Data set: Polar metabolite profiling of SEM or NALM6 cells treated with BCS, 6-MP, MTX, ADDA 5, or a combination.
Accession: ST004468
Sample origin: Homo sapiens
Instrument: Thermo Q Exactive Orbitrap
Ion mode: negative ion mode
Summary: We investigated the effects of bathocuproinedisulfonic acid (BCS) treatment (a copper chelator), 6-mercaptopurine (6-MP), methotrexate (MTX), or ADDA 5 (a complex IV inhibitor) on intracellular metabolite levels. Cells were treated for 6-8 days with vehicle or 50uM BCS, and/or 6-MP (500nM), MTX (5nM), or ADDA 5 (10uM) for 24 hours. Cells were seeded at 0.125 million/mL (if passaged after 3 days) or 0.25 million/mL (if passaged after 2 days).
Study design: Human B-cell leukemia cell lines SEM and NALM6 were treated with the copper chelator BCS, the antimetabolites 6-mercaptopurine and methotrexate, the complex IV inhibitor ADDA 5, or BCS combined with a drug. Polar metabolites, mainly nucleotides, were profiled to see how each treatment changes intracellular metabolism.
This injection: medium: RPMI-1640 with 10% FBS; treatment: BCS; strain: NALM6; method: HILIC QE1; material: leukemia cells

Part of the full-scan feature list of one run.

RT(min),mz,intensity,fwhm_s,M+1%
0.08,73.017,3.4e6,4,-
0.11,248.974,2.5e6,5,2
0.20,248.974,8.6e5,4,-
0.33,73.017,2.3e6,15,-
0.40,105.019,2.0e6,28,-
0.40,257.982,4.2e5,6,-
0.50,94.981,2.5e6,7,3
0.50,146.966,7.2e5,21,-
0.70,105.019,1.8e6,6,-
0.88,105.019,2.1e6,10,-
0.98,105.019,2.2e6,132,-
1.30,172.958,5.5e5,41,-
1.43,73.017,3.8e6,7,-
1.43,76.988,1.9e6,7,-
1.57,85.004,1.2e6,98,-
1.73,100.986,4.1e5,50,-
1.81,410.997,5.0e5,8,-
1.90,94.981,6.4e6,58,-
1.92,325.185,6.7e6,3,18
1.92,311.169,3.9e6,3,18
1.92,248.080,3.8e6,3,25
1.92,848.999,3.2e6,6,45
1.92,788.547,3.1e6,10,54
1.92,654.304,2.8e6,6,37
1.92,265.148,2.5e6,4,10
1.92,80.965,2.5e6,77,-
1.92,766.541,2.5e6,6,48
1.92,281.249,2.5e6,6,21
1.92,484.307,2.2e6,7,25
1.92,485.993,2.1e6,4,27
1.92,820.573,1.9e6,6,-
1.92,339.201,1.8e6,3,26
1.92,447.135,1.7e6,6,29
1.92,883.536,1.7e6,10,-
1.92,297.153,1.6e6,6,17
1.92,722.515,1.5e6,6,-
1.92,747.520,1.3e6,11,-
1.92,812.546,1.2e6,6,-
1.92,379.028,1.2e6,16,-
1.92,748.526,1.1e6,6,-
1.92,482.256,1.1e6,3,70
1.92,810.531,1.0e6,10,-
1.92,834.531,9.1e5,11,-
1.92,506.980,9.0e5,3,-
1.92,534.303,8.4e5,5,19
1.92,846.588,7.7e5,6,-
1.92,786.531,6.9e5,10,-
1.92,764.525,6.8e5,6,-
1.92,750.546,6.7e5,6,-
1.92,760.515,6.4e5,10,-
1.92,792.541,6.4e5,6,-
1.92,269.249,6.3e5,6,-
1.92,416.948,6.1e5,3,-
1.92,303.233,6.0e5,3,26
1.92,842.555,5.6e5,5,-
1.92,169.008,5.4e5,103,-
1.92,836.545,5.3e5,11,-
1.92,81.046,5.1e5,11,-
1.92,626.272,4.7e5,5,23
1.92,434.309,4.7e5,5,30
1.92,312.291,4.7e5,4,-
1.92,284.260,4.4e5,3,-
1.92,166.054,4.2e5,50,-
1.92,226.028,4.1e5,4,-
1.94,410.002,2.1e6,4,-
1.94,245.972,1.9e6,3,-
1.94,438.992,1.7e6,4,15
1.94,394.007,1.6e6,4,9
1.94,279.160,7.6e5,12,-
1.94,289.998,7.0e5,3,-
1.94,698.008,4.7e5,11,-
1.94,268.983,4.6e5,6,-
1.98,228.014,4.5e6,12,-
1.98,224.003,1.2e6,5,-
1.98,226.030,6.1e5,6,-
1.98,226.008,5.0e5,13,-
1.98,154.996,4.2e5,5,-
1.99,352.972,1.5e6,7,-
1.99,378.975,5.9e5,12,-
1.99,241.073,4.9e5,5,26
1.99,363.978,4.8e5,12,-
1.99,422.959,4.7e5,12,-
2.06,395.000,5.4e5,8,-
2.07,347.035,6.4e6,12,19
2.07,258.008,5.7e6,7,7
2.07,334.018,5.3e6,5,-
2.07,332.006,5.2e6,4,-
2.07,309.171,5.1e6,4,17
2.07,304.065,4.7e6,4,15
2.07,349.009,4.5e6,4,-
2.07,364.987,4.2e6,4,20
2.07,335.018,4.2e6,5,16
2.07,454.969,3.7e6,4,25
2.07,265.029,2.8e6,4,12
2.07,408.981,2.0e6,4,17
2.07,335.010,2.0e6,4,31
2.07,275.980,2.0e6,13,-
2.07,485.993,1.7e6,4,-
2.07,276.988,1.7e6,6,13
2.07,682.013,1.6e6,3,33
2.07,393.023,1.3e6,4,23
2.07,420.034,1.2e6,4,18
2.07,269.140,8.9e5,6,-
2.07,277.181,6.8e5,4,-
2.07,503.975,6.8e5,5,18
2.07,639.900,6.1e5,4,-
2.07,388.061,5.5e5,4,-
2.07,354.102,5.4e5,4,-
2.07,341.061,5.2e5,11,-
2.07,410.996,4.8e5,6,-
2.07,270.208,4.6e5,4,-
2.07,551.957,4.1e5,4,-
2.07,229.017,4.1e5,9,-
2.07,318.998,4.0e5,5,-
2.07,295.155,4.0e5,7,-
2.08,374.246,6.5e6,4,21
2.08,152.989,3.6e6,16,-
2.08,210.041,2.7e6,10,10
2.08,885.551,2.7e6,10,52
2.08,766.541,2.2e6,16,68
2.08,180.013,2.2e6,14,-
2.08,260.993,2.0e6,5,9
2.08,846.588,1.7e6,10,-
2.08,349.978,1.6e6,4,-
2.08,792.541,1.6e6,10,-
2.08,255.114,1.6e6,6,16
2.08,456.975,1.5e6,7,29
2.08,391.025,1.4e6,4,-
2.08,259.985,1.4e6,12,-
2.08,722.514,1.4e6,11,-
2.08,788.548,1.3e6,10,-
2.08,842.556,1.3e6,10,-
2.08,239.060,1.2e6,6,-
2.08,239.129,1.2e6,3,-
2.08,870.587,1.1e6,10,-
2.08,227.202,1.1e6,4,-
2.08,798.250,1.0e6,6,-
2.08,185.155,8.8e5,8,-
2.08,212.003,8.6e5,16,-
2.08,249.150,8.3e5,3,-
2.08,498.291,7.1e5,3,34
2.08,223.029,6.9e5,8,-
2.08,251.483,6.9e5,3,-
2.08,241.073,6.7e5,4,-
2.08,382.998,6.7e5,4,-
2.08,228.023,6.7e5,8,-
2.08,122.991,6.1e5,19,-
2.08,271.229,5.9e5,4,-
2.08,168.966,5.9e5,6,-
2.08,321.002,5.8e5,8,-
2.08,179.017,5.3e5,6,-
2.08,332.975,5.3e5,6,-
2.08,241.218,5.1e5,4,-
2.08,439.113,4.6e5,5,-
2.08,227.165,4.6e5,8,-
2.08,151.981,4.6e5,18,-
2.08,236.106,4.5e5,4,-
2.08,241.181,4.4e5,4,-
2.08,213.186,4.4e5,5,-
2.08,243.197,4.4e5,4,-
2.08,276.070,4.4e5,3,-
2.08,528.274,4.3e5,4,-
2.08,473.074,4.3e5,3,-
2.08,344.036,4.1e5,3,-
2.08,107.991,4.0e5,6,-
2.11,171.139,2.7e6,10,-
2.11,193.008,1.1e6,11,-
2.11,199.170,7.8e5,10,-
2.11,213.150,6.8e5,10,-
2.11,181.992,4.7e5,16,-
2.11,209.155,4.5e5,10,-
2.13,242.052,5.2e6,8,12
2.13,316.040,4.7e6,8,-
2.13,138.002,3.6e6,11,-
2.13,289.102,3.5e6,8,19
2.13,376.062,3.3e6,8,17
2.13,770.056,3.1e6,11,50
2.13,257.982,2.9e6,3,11
2.13,332.072,2.7e6,8,14
2.13,457.054,2.4e6,8,23
2.13,334.033,1.8e6,12,20
2.13,221.082,1.6e6,6,-
2.13,360.030,1.5e6,8,17
2.13,229.959,1.4e6,11,-
2.13,88.988,1.3e6,77,-
2.13,868.573,1.1e6,10,-
2.13,211.098,1.1e6,10,-
2.13,211.134,9.7e5,10,-
2.13,173.118,9.6e5,14,-
2.13,286.066,9.4e5,8,-
2.13,500.279,8.8e5,10,-
2.13,124.023,7.8e5,10,-
2.13,297.100,7.7e5,8,-
2.13,359.172,7.5e5,8,-
2.13,584.358,7.4e5,8,-
2.13,439.057,7.4e5,8,-
2.13,201.113,6.4e5,6,-
2.13,800.065,6.4e5,6,-
2.13,205.160,6.3e5,14,-
2.13,241.145,6.2e5,6,-
